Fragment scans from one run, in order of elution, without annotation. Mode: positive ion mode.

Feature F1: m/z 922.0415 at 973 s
Peak m/z | RA (%)
622.0229 | 100
690.3812 | 45
140.0632 | 44
250.9128 | 40
774.5850 | 35
677.9830 | 34
186.9671 | 34
635.6452 | 32
575.6636 | 32
563.9767 | 31
301.1473 | 30
727.9450 | 29
789.9952 | 29
897.7360 | 29
530.3582 | 28
625.6183 | 28

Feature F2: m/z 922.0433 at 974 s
Peak m/z | RA (%)
622.0217 | 100
505.8958 | 56
715.5768 | 44
832.5937 | 40
439.8474 | 40
268.9031 | 39
338.8832 | 38
294.1902 | 36
697.8165 | 33
536.8248 | 33
659.8040 | 32
540.0009 | 32

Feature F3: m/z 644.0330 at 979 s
Peak m/z | RA (%)
602.0219 | 100
185.9642 | 31
541.7814 | 29
295.9067 | 28
434.9752 | 28
149.0597 | 26
467.8854 | 26
372.8926 | 25
269.9413 | 24
329.0360 | 24
570.7606 | 23
508.9870 | 22
366.1315 | 20
414.9550 | 20

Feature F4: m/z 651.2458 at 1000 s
Peak m/z | RA (%)
337.1036 | 100
338.1056 | 22
622.0284 | 17
339.1075 | 9
271.9868 | 5
373.0281 | 4
413.7275 | 4
201.0539 | 4
421.8396 | 4
450.9423 | 4
337.0493 | 4
215.0246 | 3
454.9135 | 3
617.7158 | 3
524.7545 | 3
389.7814 | 3
505.1699 | 3
610.0709 | 3

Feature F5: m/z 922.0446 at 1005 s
Peak m/z | RA (%)
622.0240 | 100
472.8991 | 40
586.6367 | 39
301.1291 | 37
301.0931 | 34
365.1376 | 34
667.6721 | 34
790.0068 | 32
245.0774 | 32
722.5237 | 31

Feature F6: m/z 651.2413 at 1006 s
Peak m/z | RA (%)
337.1026 | 100
622.0226 | 19
338.1094 | 14
451.7527 | 6
337.8466 | 4
502.7274 | 4
272.9980 | 4
556.9070 | 4
430.9348 | 3
637.3414 | 3

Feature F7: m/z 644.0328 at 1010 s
Peak m/z | RA (%)
602.0250 | 100
149.0601 | 83
272.1244 | 33
225.9671 | 29
619.9763 | 29
605.7337 | 27
435.9216 | 27
447.7807 | 26
603.0181 | 26
337.1151 | 26
362.9959 | 24
565.0176 | 24
407.0478 | 23
548.0188 | 23

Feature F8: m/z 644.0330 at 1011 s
Peak m/z | RA (%)
602.0291 | 100
149.0616 | 40
218.9621 | 33
165.9427 | 32
302.9895 | 29
187.8960 | 28
522.0128 | 28
640.9977 | 26
431.3499 | 25
420.8173 | 24
390.8371 | 23
313.9908 | 22
354.9864 | 22
598.9744 | 22
603.9765 | 22
443.8210 | 21

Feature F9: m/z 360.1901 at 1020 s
Peak m/z | RA (%)
163.0750 | 100
105.0327 | 58
149.0593 | 11
164.0767 | 10
233.1443 | 8
148.8164 | 7
331.2159 | 7
298.8958 | 7
106.0386 | 6
137.0927 | 6
163.0325 | 6
293.9834 | 6
111.9599 | 5
280.8699 | 5
349.2299 | 5
277.1182 | 5
324.9868 | 5
165.0767 | 5

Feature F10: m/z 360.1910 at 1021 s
Peak m/z | RA (%)
105.0329 | 100
163.0744 | 45
106.0390 | 11
149.0603 | 7
164.1521 | 6
164.0844 | 5
321.7798 | 5
252.8905 | 4
167.9825 | 4
164.8960 | 4
168.0662 | 4
292.8528 | 3

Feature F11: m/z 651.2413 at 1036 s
Peak m/z | RA (%)
337.1056 | 100
622.0255 | 17
338.1086 | 15
556.7698 | 5
582.0269 | 5
504.8839 | 4
540.0219 | 4
149.0611 | 4
455.9917 | 4
592.7302 | 4
597.9581 | 4
531.8309 | 4
616.6395 | 3
410.8080 | 3

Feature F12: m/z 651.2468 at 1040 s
Peak m/z | RA (%)
337.1078 | 100
622.0267 | 25
338.1061 | 13
318.0089 | 7
333.8636 | 6
469.2535 | 6
494.1775 | 6
545.8101 | 6
495.8502 | 6
504.8488 | 5
339.1035 | 5
355.7901 | 5
456.9742 | 5
621.9285 | 5
337.0421 | 5

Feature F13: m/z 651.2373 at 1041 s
Peak m/z | RA (%)
337.1059 | 100
338.1057 | 31
622.0222 | 11
337.6917 | 9
417.3228 | 7
512.8487 | 7
612.3549 | 7
539.6520 | 6
505.8176 | 6
519.7301 | 5
332.9691 | 5

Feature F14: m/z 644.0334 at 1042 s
Peak m/z | RA (%)
149.0588 | 100
602.0253 | 80
471.7911 | 45
235.9143 | 43
371.9699 | 39
498.7963 | 38
538.9534 | 36
521.0243 | 33
115.0334 | 30
604.6499 | 30
398.7094 | 29

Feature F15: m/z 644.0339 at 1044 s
Peak m/z | RA (%)
602.0345 | 100
149.0560 | 90
150.0676 | 52
570.8594 | 52
556.7058 | 49
340.8597 | 46
534.7274 | 45
558.0069 | 45
132.9889 | 41
498.0021 | 41
365.1264 | 39

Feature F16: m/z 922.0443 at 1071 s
Peak m/z | RA (%)
622.0305 | 100
644.0142 | 30
666.7615 | 23
337.8782 | 20
530.8632 | 19

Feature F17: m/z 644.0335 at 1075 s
Peak m/z | RA (%)
149.0612 | 100
555.1600 | 31
327.1539 | 29
149.0838 | 29
400.7429 | 28
105.0342 | 27
484.9160 | 26
612.5952 | 26
597.7547 | 25
531.7512 | 25
601.9620 | 25
284.1512 | 24

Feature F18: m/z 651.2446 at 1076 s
Peak m/z | RA (%)
337.1042 | 100
622.0284 | 12
338.1028 | 11
487.8605 | 6
366.1394 | 5
372.7808 | 4

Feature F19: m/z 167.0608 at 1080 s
Peak m/z | RA (%)
151.0251 | 100
133.0129 | 34
152.0233 | 24
149.0432 | 11
153.0237 | 10
134.0178 | 9
135.0159 | 8
155.0229 | 6
115.0112 | 5
103.0541 | 5
150.9674 | 5
158.9850 | 4
149.9649 | 4
164.0431 | 3
147.0477 | 3
150.0424 | 3

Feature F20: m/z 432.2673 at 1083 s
Peak m/z | RA (%)
137.0718 | 100
182.1297 | 43
221.1657 | 39
388.1843 | 33
125.0711 | 29
249.1617 | 27
266.2221 | 22
149.0600 | 22
183.1320 | 17
387.2116 | 16
138.0700 | 16
105.0335 | 15
211.9819 | 15
129.0758 | 14
389.1792 | 13
234.1086 | 12
112.0686 | 12
294.2028 | 12
183.1021 | 12
330.9005 | 11
364.8198 | 11
264.9222 | 10
222.1687 | 10
243.9684 | 10
402.8353 | 10
194.1384 | 10
293.0208 | 10
136.1220 | 9
276.1065 | 9
197.0641 | 9
384.8447 | 9
182.9739 | 9
264.0135 | 8
295.8331 | 8
294.9553 | 8
343.0792 | 8

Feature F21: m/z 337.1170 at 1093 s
Peak m/z | RA (%)
204.8688 | 100
218.8666 | 97
138.9871 | 93
287.8796 | 91
276.1706 | 85
151.1093 | 81
263.0207 | 81
284.7813 | 80
105.0347 | 72
227.0197 | 67
177.0154 | 64

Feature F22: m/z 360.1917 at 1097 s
Peak m/z | RA (%)
105.0347 | 100
163.0758 | 70
106.0361 | 13
149.0611 | 12
164.0819 | 9
149.0263 | 8
260.1323 | 6
109.1024 | 6
199.1777 | 6
193.0061 | 5
253.0719 | 5
186.0047 | 5
245.1499 | 5
341.2342 | 5
157.1313 | 4
137.1005 | 4
235.0341 | 4
287.0845 | 4
178.0933 | 4
248.9907 | 4
305.2246 | 4

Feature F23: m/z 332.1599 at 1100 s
Peak m/z | RA (%)
149.0595 | 100
105.0330 | 27
150.0634 | 14

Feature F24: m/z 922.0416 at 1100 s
Peak m/z | RA (%)
622.0257 | 100
199.1313 | 79
339.8324 | 79
337.1017 | 78
461.1974 | 78
277.1055 | 72
559.9281 | 71
278.1400 | 69
343.2292 | 69
626.7113 | 69
652.1429 | 68
140.0781 | 68
229.0504 | 68
311.0912 | 68
558.0508 | 68
338.1087 | 65
656.1663 | 65
865.2194 | 64
413.3817 | 63
662.7184 | 63
478.7626 | 61
851.9894 | 61
333.0241 | 60
370.0658 | 60
289.9083 | 57
736.6633 | 57
203.0851 | 56
284.9870 | 56
266.1326 | 55
325.0947 | 55
595.6853 | 54
657.0781 | 54
295.1254 | 53
633.3183 | 53
772.5406 | 53

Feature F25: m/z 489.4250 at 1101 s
Peak m/z | RA (%)
444.3496 | 100
445.3536 | 24
446.3496 | 12
296.1851 | 7
426.3380 | 7
323.1212 | 6
320.8917 | 5
119.0124 | 5
259.1737 | 5
147.0006 | 5
103.1332 | 5
301.0705 | 5
293.8646 | 4
442.3472 | 4
447.3561 | 4
275.1572 | 4
282.3226 | 4
387.3137 | 4

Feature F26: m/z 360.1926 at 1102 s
Peak m/z | RA (%)
105.0329 | 100
163.0763 | 84
149.0600 | 22
164.0727 | 11
105.0542 | 9
265.9433 | 8
141.0896 | 8
139.0099 | 7
204.0743 | 7
163.0205 | 7
225.1346 | 7
118.9812 | 7
197.1928 | 7
187.9664 | 7
181.0865 | 6
106.0396 | 6
239.1402 | 6
197.0758 | 6
245.1085 | 5

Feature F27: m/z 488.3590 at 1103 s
Peak m/z | RA (%)
444.3481 | 100
133.0867 | 32
426.3456 | 14
445.3560 | 13
95.0878 | 8
446.3411 | 8
343.0581 | 6
214.9872 | 5
132.0152 | 5
149.0649 | 5
269.9632 | 5
221.1405 | 5
341.8849 | 5
228.1569 | 5
185.0096 | 5
169.0696 | 5
318.7906 | 5
424.3057 | 4
325.1343 | 4
355.0771 | 4
239.1201 | 4
444.3008 | 4

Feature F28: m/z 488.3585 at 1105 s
Peak m/z | RA (%)
444.3485 | 100
445.3600 | 19
446.3490 | 16
133.0889 | 11
426.3313 | 9
128.0764 | 7
333.0986 | 7
149.0589 | 6
262.2094 | 6
469.2128 | 5
163.0784 | 5
344.2154 | 5
279.0709 | 5
388.2974 | 5
145.1002 | 5
265.1637 | 5
368.3037 | 5
267.0070 | 5
331.2659 | 5
349.1986 | 4
427.3412 | 4
401.0361 | 4

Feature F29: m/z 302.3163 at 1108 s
Peak m/z | RA (%)
284.2930 | 100
109.0614 | 56
105.0365 | 51
205.0434 | 48
107.0539 | 47
269.9727 | 43
95.0449 | 43
248.1297 | 43
239.1958 | 41
155.9328 | 40
249.9266 | 39
162.0435 | 39
258.2748 | 38
177.0929 | 37
111.1168 | 36
141.0901 | 36

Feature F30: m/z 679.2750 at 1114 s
Peak m/z | RA (%)
365.1327 | 100
337.1023 | 54
366.1397 | 27
365.2094 | 4
374.0382 | 4
151.0338 | 4
350.0201 | 4
435.0621 | 4
542.0444 | 4
297.1244 | 3
208.0556 | 3
295.1198 | 3
359.2541 | 3
367.1429 | 3
338.1201 | 3
480.0843 | 3
494.6761 | 3
191.0587 | 3
353.8048 | 3
347.0465 | 3
629.4280 | 3
236.0398 | 3
295.1562 | 3
281.1765 | 3
309.0013 | 3
307.1841 | 3
329.1720 | 3
512.8977 | 3
341.1572 | 3
200.0757 | 2
385.0232 | 2
514.4214 | 2
251.1620 | 2
286.1734 | 2
309.0859 | 2
562.1149 | 2

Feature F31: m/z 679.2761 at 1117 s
Peak m/z | RA (%)
365.1323 | 100
337.1026 | 53
366.1384 | 33
338.1076 | 18
243.1064 | 8
622.0248 | 5
321.2149 | 4
177.1082 | 4
304.9996 | 4
244.1113 | 4
201.0363 | 4
251.1607 | 4
367.1361 | 4
364.3487 | 4
338.3123 | 4
358.8206 | 4
339.1068 | 3
227.1281 | 3
193.0724 | 3
156.0728 | 3
233.0500 | 3
320.1758 | 3
366.0830 | 3
340.2542 | 3
480.2358 | 3
547.2867 | 3
583.8376 | 3
376.2014 | 3
634.3647 | 3
179.0947 | 3
335.2240 | 3
215.1460 | 3
365.1903 | 3
484.9636 | 3
164.9219 | 3
476.1631 | 3

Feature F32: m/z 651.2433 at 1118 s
Peak m/z | RA (%)
337.1049 | 100
338.1088 | 19
114.0670 | 2

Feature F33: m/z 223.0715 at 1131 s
Peak m/z | RA (%)
209.0126 | 100
176.1474 | 70
171.0107 | 60
180.1195 | 59
96.9947 | 58
196.9820 | 58
190.9938 | 58
207.0062 | 56
153.0186 | 54
164.1159 | 52
207.0271 | 49
142.9590 | 40
107.0533 | 38
188.9903 | 36

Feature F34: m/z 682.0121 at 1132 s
Peak m/z | RA (%)
365.1379 | 100
337.1016 | 54
177.1112 | 43
366.1385 | 25
338.1017 | 24
133.0864 | 16
367.1400 | 15
221.1319 | 12
465.8623 | 9
165.0569 | 9
153.0858 | 9
205.1386 | 8
284.1678 | 8
203.1344 | 8
135.0978 | 7
358.1424 | 7
167.0654 | 7
188.1074 | 7
377.8131 | 7
369.1630 | 7
403.1888 | 7
252.0978 | 7
210.1232 | 6
528.3347 | 6
279.9895 | 6
339.1118 | 6
366.1794 | 6
182.0899 | 6
164.0997 | 6
225.2582 | 6
483.2650 | 6
181.1936 | 6
355.7993 | 6
439.7444 | 6
599.3730 | 6
173.2019 | 6

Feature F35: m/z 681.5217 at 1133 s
Peak m/z | RA (%)
365.1373 | 100
337.1067 | 53
366.1380 | 21
177.1145 | 21
338.1027 | 15
221.1383 | 10
209.1184 | 8
133.0836 | 7
199.1293 | 6
679.3976 | 6
178.1239 | 6
371.2254 | 5
117.0932 | 5
265.1739 | 5
672.9730 | 5
219.1210 | 5
181.0752 | 5
378.2198 | 5
622.0327 | 5
567.3003 | 4
180.1095 | 4
333.1992 | 4
155.0986 | 4
176.1037 | 4
339.1163 | 4
289.1146 | 4
191.1100 | 4
598.3155 | 4
144.0784 | 4
357.1917 | 4
351.1692 | 4
194.1462 | 4
456.1908 | 4
484.3517 | 4
125.1336 | 4
217.2021 | 4

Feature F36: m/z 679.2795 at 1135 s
Peak m/z | RA (%)
365.1357 | 100
337.1047 | 55
366.1418 | 29
133.0847 | 13
209.1172 | 11
591.2729 | 7
367.1616 | 7
178.1181 | 5
135.0038 | 5
122.1008 | 5
493.2669 | 5
423.1272 | 4
148.0351 | 4
165.0036 | 4
363.2081 | 4
338.1039 | 4
123.0388 | 4
211.1484 | 4
340.1063 | 4
271.1296 | 4
223.1055 | 4
676.3056 | 4
309.1838 | 4
135.0815 | 4
387.2293 | 4
473.3902 | 4
125.0586 | 4
136.0878 | 4
184.0707 | 4
251.0874 | 4
183.0812 | 4
380.9814 | 3
281.1414 | 3
469.2315 | 3
298.2721 | 3
367.2328 | 3

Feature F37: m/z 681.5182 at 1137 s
Peak m/z | RA (%)
365.1356 | 100
337.1063 | 59
366.1427 | 33
133.0861 | 29
177.1103 | 21
221.1376 | 17
117.0931 | 12
367.1436 | 12
338.1030 | 11
102.0680 | 10
99.0807 | 7
283.1772 | 7
209.1141 | 7
608.3839 | 7
529.3696 | 6
166.0835 | 6
336.7555 | 6
309.1846 | 6
232.1264 | 6
353.2213 | 5
157.0826 | 5
386.3725 | 5
265.1739 | 5
679.3729 | 5
199.1285 | 4
281.1351 | 4
144.0780 | 4
341.1417 | 4
323.1571 | 4
188.1017 | 4
190.1205 | 4
664.7060 | 4
263.1550 | 4
115.0760 | 4
129.0872 | 4
253.3046 | 4

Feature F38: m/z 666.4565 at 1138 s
Peak m/z | RA (%)
184.0732 | 100
664.4371 | 25
664.9389 | 20
622.0350 | 9
185.0743 | 7
124.9990 | 4
337.0961 | 3
664.3621 | 3
369.1891 | 3
151.0931 | 3
133.0834 | 3
209.0815 | 2
255.1602 | 2
223.0959 | 2
237.1324 | 2
116.9889 | 2
365.1374 | 2
254.0667 | 2
355.2419 | 2
141.0947 | 2
225.2202 | 2

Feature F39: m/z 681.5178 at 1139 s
Peak m/z | RA (%)
365.1379 | 100
337.1032 | 60
177.1129 | 49
133.0867 | 47
221.1392 | 24
366.1370 | 23
144.0777 | 12
338.1100 | 9
201.1119 | 9
161.1210 | 8
188.1035 | 8
102.0650 | 7
327.2072 | 6
284.1786 | 6
422.2325 | 6
195.1039 | 5
341.3471 | 5
385.3827 | 5
333.1953 | 5
375.2157 | 5
419.2299 | 5
679.4658 | 5
219.1289 | 5
173.1143 | 5
175.1063 | 4
657.3748 | 4
239.1487 | 4
309.1865 | 4
664.6265 | 4
147.1010 | 4
222.1522 | 4
132.0698 | 4
166.0892 | 4
113.0673 | 4
265.1681 | 4
662.4113 | 4

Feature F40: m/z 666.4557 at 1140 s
Peak m/z | RA (%)
184.0726 | 100
664.4371 | 38
664.9380 | 22
622.0320 | 17
337.1070 | 10
177.1116 | 6
185.0688 | 6
496.3347 | 5
353.2243 | 5
124.9977 | 4
136.0789 | 3
100.0493 | 3
124.0864 | 3
165.0455 | 3
186.0823 | 3
193.0815 | 3
252.1648 | 3
541.3226 | 3
322.2541 | 3
553.2993 | 3
355.1895 | 3
338.1123 | 3
449.1869 | 2
563.3333 | 2
197.0729 | 2
337.2586 | 2
159.1128 | 2
430.2325 | 2
273.1269 | 2
209.1156 | 2
647.5452 | 2
133.0817 | 2
136.0579 | 2
203.1445 | 2
321.2420 | 2
152.0408 | 2

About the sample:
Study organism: Colostethus panamansis
MS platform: maXis
Extract: ethyl acetate
Medium: R2A broth
Setting: ventral skin
Dataset: 3D molecular cartography of the Panamanian rocket frog Colostethus panamansis (Dendrobatidae)
